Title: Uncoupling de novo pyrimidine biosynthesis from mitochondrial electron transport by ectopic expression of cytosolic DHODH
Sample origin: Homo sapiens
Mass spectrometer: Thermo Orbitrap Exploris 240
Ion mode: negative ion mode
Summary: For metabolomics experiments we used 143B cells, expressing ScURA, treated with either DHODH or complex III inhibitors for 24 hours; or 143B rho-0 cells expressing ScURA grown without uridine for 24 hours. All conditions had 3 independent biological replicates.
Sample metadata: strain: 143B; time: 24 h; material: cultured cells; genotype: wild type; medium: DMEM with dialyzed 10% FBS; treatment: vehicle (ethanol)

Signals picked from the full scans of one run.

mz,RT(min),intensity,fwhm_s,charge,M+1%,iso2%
606.994,6.94,7.0e4,7,-,-,-
245.043,6.96,1.9e6,7,1,9,-
160.842,6.96,9.8e5,5,-,-,-
195.811,6.96,9.1e5,4,-,-,-
199.805,6.96,6.2e5,4,-,-,-
164.836,6.96,3.7e5,6,-,-,-
208.934,6.96,2.6e5,4,-,-,-
164.840,6.96,2.0e5,10,-,-,-
551.993,6.96,1.3e5,26,-,-,-
551.327,6.96,9.7e4,12,-,-,-
570.991,6.96,8.4e4,12,-,-,-
408.987,6.96,8.0e4,13,-,-,-
232.094,6.96,7.1e4,12,-,-,-
112.040,6.96,6.8e4,19,-,-,-
218.103,6.96,5.6e4,13,-,-,-
117.019,6.97,1.7e6,9,-,-,-
496.993,6.97,1.4e5,10,-,-,-
232.925,6.97,9.5e4,9,-,-,-
837.506,6.97,9.4e4,6,-,-,-
625.992,6.97,8.3e4,19,-,-,-
606.328,6.97,8.0e4,19,-,-,-
498.990,6.99,1.4e5,11,-,-,-
840.669,6.99,1.0e5,6,-,-,-
587.995,6.99,9.5e4,5,-,-,-
211.001,6.99,9.2e4,7,-,-,-
217.022,6.99,9.1e4,6,-,-,-
516.658,6.99,8.5e4,20,-,-,-
543.492,6.99,8.0e4,6,-,-,-
411.982,6.99,6.8e4,16,-,-,-
271.228,6.99,6.8e4,11,-,-,-
97.974,6.99,6.3e4,7,-,-,-
517.324,6.99,6.3e4,7,-,-,-
730.667,6.99,6.2e4,16,-,-,-
89.024,7.01,1.8e6,14,-,-,-
87.009,7.01,1.0e6,11,-,-,-
275.054,7.01,3.1e5,17,-,-,-
804.001,7.01,9.3e4,16,-,-,-
192.051,7.01,8.3e4,4,-,-,-
598.492,7.01,7.3e4,6,-,-,-
729.337,7.01,6.5e4,8,-,-,-
211.084,7.01,6.2e4,6,-,-,-
108.902,7.01,5.2e4,7,-,-,-
117.019,7.02,2.0e6,4,-,-,-
347.102,7.02,3.9e5,9,-,-,-
89.970,7.02,2.7e5,20,-,-,-
108.920,7.02,1.0e5,21,-,-,-
697.995,7.02,9.2e4,25,-,-,-
643.661,7.02,7.8e4,14,-,-,-
383.484,7.02,6.8e4,17,-,-,-
91.967,7.02,5.1e4,14,-,-,-
838.006,7.04,3.0e5,17,-,-,-
355.983,7.04,1.9e5,12,-,-,-
695.998,7.04,1.9e5,15,-,-,-
191.067,7.04,1.6e5,7,-,-,-
348.086,7.04,1.4e5,8,-,-,-
786.001,7.04,1.2e5,11,-,-,-
221.082,7.04,9.3e4,4,-,-,-
516.990,7.04,8.6e4,18,-,-,-
61.000,7.04,7.5e4,7,-,-,-
634.070,7.04,7.0e4,11,-,-,-
784.501,7.04,6.0e4,9,-,-,-
103.040,7.04,5.7e4,8,-,-,-
197.808,7.05,1.1e6,4,-,-,-
162.839,7.05,7.1e5,3,-,-,-
134.895,7.05,6.9e5,4,-,-,-
195.811,7.05,6.7e5,4,-,-,-
199.805,7.05,4.3e5,4,-,-,-
164.836,7.05,2.9e5,3,-,-,-
621.999,7.05,1.3e5,18,-,-,-
641.664,7.05,1.0e5,13,-,-,-
597.494,7.05,1.0e5,13,-,-,-
604.331,7.05,9.3e4,12,-,-,-
799.342,7.05,9.1e4,11,-,-,-
106.923,7.05,8.2e4,17,-,-,-
625.327,7.05,6.5e4,9,-,-,-
285.271,7.05,5.8e4,7,-,-,-
218.033,7.07,1.6e6,8,-,-,-
695.332,7.07,2.2e5,21,-,-,-
248.979,7.07,1.6e5,15,-,-,-
165.040,7.07,1.6e5,7,-,-,-
640.998,7.07,1.4e5,13,-,-,-
808.118,7.07,1.2e5,20,-,-,-
640.332,7.07,9.5e4,18,-,-,-
144.067,7.07,7.1e4,13,-,-,-
114.020,7.07,6.8e4,7,-,-,-
142.973,7.08,5.8e5,13,-,-,-
87.973,7.08,3.9e5,17,-,-,-
834.678,7.08,9.1e4,7,-,-,-
201.113,7.08,7.1e4,6,-,-,-
100.040,7.08,6.3e4,14,-,-,-
294.210,7.08,5.5e4,14,-,-,-
215.027,7.10,5.3e5,7,-,-,-
116.035,7.10,2.5e5,16,-,-,-
838.672,7.10,2.2e5,6,-,-,-
96.968,7.10,2.1e5,16,-,-,-
131.046,7.10,1.6e5,8,-,-,-
660.662,7.10,8.1e4,21,-,-,-
244.985,7.10,6.7e4,7,-,-,-
63.993,7.10,6.6e4,7,-,-,-
118.051,7.11,1.5e6,12,-,-,-
329.483,7.11,2.8e5,10,-,-,-
403.555,7.11,2.1e5,4,-,-,-
624.994,7.11,1.4e5,15,-,-,-
731.999,7.11,1.3e5,21,-,-,-
839.004,7.11,1.2e5,9,3,164,-
382.485,7.11,1.2e5,11,-,-,-
463.987,7.11,1.1e5,9,-,-,-
435.488,7.11,1.0e5,6,-,-,-
144.030,7.11,9.5e4,18,-,-,-
170.046,7.11,9.4e4,5,-,-,-
438.484,7.11,5.6e4,8,-,-,-
89.024,7.13,1.6e6,4,1,5,-
321.238,7.13,2.9e5,24,-,-,-
730.001,7.13,1.6e5,7,-,-,-
305.189,7.13,1.5e5,9,-,-,-
842.000,7.13,1.3e5,7,-,-,-
658.667,7.13,1.1e5,6,-,-,-
123.949,7.13,1.1e5,17,-,-,-
835.010,7.13,1.1e5,8,-,-,-
185.082,7.13,9.9e4,7,-,-,-
491.487,7.13,9.0e4,8,-,-,-
436.487,7.13,8.5e4,7,-,-,-
514.994,7.13,7.2e4,7,-,-,-
466.969,7.13,6.7e4,8,-,-,-
142.973,7.15,5.7e5,7,-,-,-
193.979,7.15,4.6e5,21,-,-,-
197.973,7.15,3.5e5,16,-,-,-
785.002,7.15,2.6e5,9,-,-,-
290.088,7.15,2.3e5,10,-,-,-
354.985,7.15,1.9e5,7,-,-,-
301.982,7.15,1.9e5,13,-,-,-
837.007,7.15,1.6e5,15,-,-,-
326.065,7.15,1.5e5,6,-,-,-
357.981,7.15,9.6e4,15,-,-,-
766.004,7.15,8.4e4,14,-,-,-
500.987,7.15,8.0e4,19,-,-,-
250.976,7.15,7.1e4,9,-,-,-
428.985,7.15,6.7e4,8,-,-,-
142.051,7.15,6.4e4,6,-,-,-
85.029,7.15,6.1e4,5,-,-,-
99.045,7.15,6.1e4,5,-,-,-
162.982,7.16,1.0e6,7,-,-,-
74.940,7.16,9.0e5,18,-,-,-
195.976,7.16,6.6e5,17,-,-,-
118.993,7.16,5.1e5,20,-,-,-
293.207,7.16,3.5e5,17,-,-,-
694.666,7.16,2.6e5,11,-,-,-
356.982,7.16,1.8e5,14,-,-,-
328.484,7.16,1.7e5,14,-,-,-
460.992,7.16,1.6e5,14,-,-,-
515.992,7.16,1.6e5,8,-,-,-
696.663,7.16,1.5e5,10,-,-,-
596.495,7.16,1.1e5,6,-,-,-
147.030,7.16,8.7e4,18,-,-,-
133.014,7.16,7.4e4,9,-,-,-
128.035,7.18,2.0e6,18,1,7,-
344.075,7.18,2.4e5,6,-,-,-
202.072,7.18,2.4e5,16,-,-,-
96.968,7.18,2.3e5,18,-,-,-
462.989,7.18,1.7e5,8,-,-,-
364.118,7.18,1.7e5,7,-,-,-
303.980,7.18,1.4e5,12,-,-,-
319.241,7.19,7.8e5,27,-,-,-
166.837,7.19,3.0e5,6,-,-,-
202.083,7.19,2.6e5,4,-,-,-
840.003,7.19,2.5e5,13,-,-,-
784.004,7.19,1.9e5,5,3,87,-
144.970,7.19,1.9e5,15,-,-,-
330.481,7.19,1.8e5,15,-,-,-
292.213,7.19,1.8e5,22,-,-,-
802.004,7.19,1.6e5,10,-,-,-
394.975,7.19,1.6e5,16,-,-,-
100.971,7.19,1.1e5,14,-,-,-
140.976,7.21,6.8e5,15,-,-,-
409.986,7.21,2.5e5,12,-,-,-
836.675,7.21,2.2e5,12,-,-,-
418.111,7.21,2.2e5,10,-,-,-
173.046,7.21,1.6e5,22,-,-,-
162.842,7.22,1.3e6,6,-,-,-
154.028,7.22,1.0e6,4,-,-,-
217.024,7.22,7.6e5,8,-,-,-
103.999,7.22,6.1e5,6,-,-,-
166.835,7.22,4.0e5,8,-,-,-
165.837,7.22,3.8e5,9,-,-,-
156.025,7.22,3.4e5,4,-,-,-
233.043,7.22,2.9e5,16,-,-,-
129.019,7.22,2.6e5,26,-,-,-
103.004,7.22,2.1e5,13,-,-,-
642.329,7.22,1.4e5,6,-,-,-
164.840,7.24,1.4e6,6,-,-,-
291.210,7.24,8.0e5,30,-,-,-
68.996,7.24,7.8e5,38,-,-,-
347.074,7.24,5.6e5,13,-,-,-
84.009,7.24,5.1e5,21,-,-,-
163.840,7.24,4.3e5,8,-,-,-
168.989,7.24,4.1e5,22,-,-,-
116.035,7.24,3.6e5,27,-,-,-
168.832,7.24,3.0e5,6,-,-,-
102.020,7.24,2.6e5,23,-,-,-
212.979,7.24,2.5e5,19,-,-,-
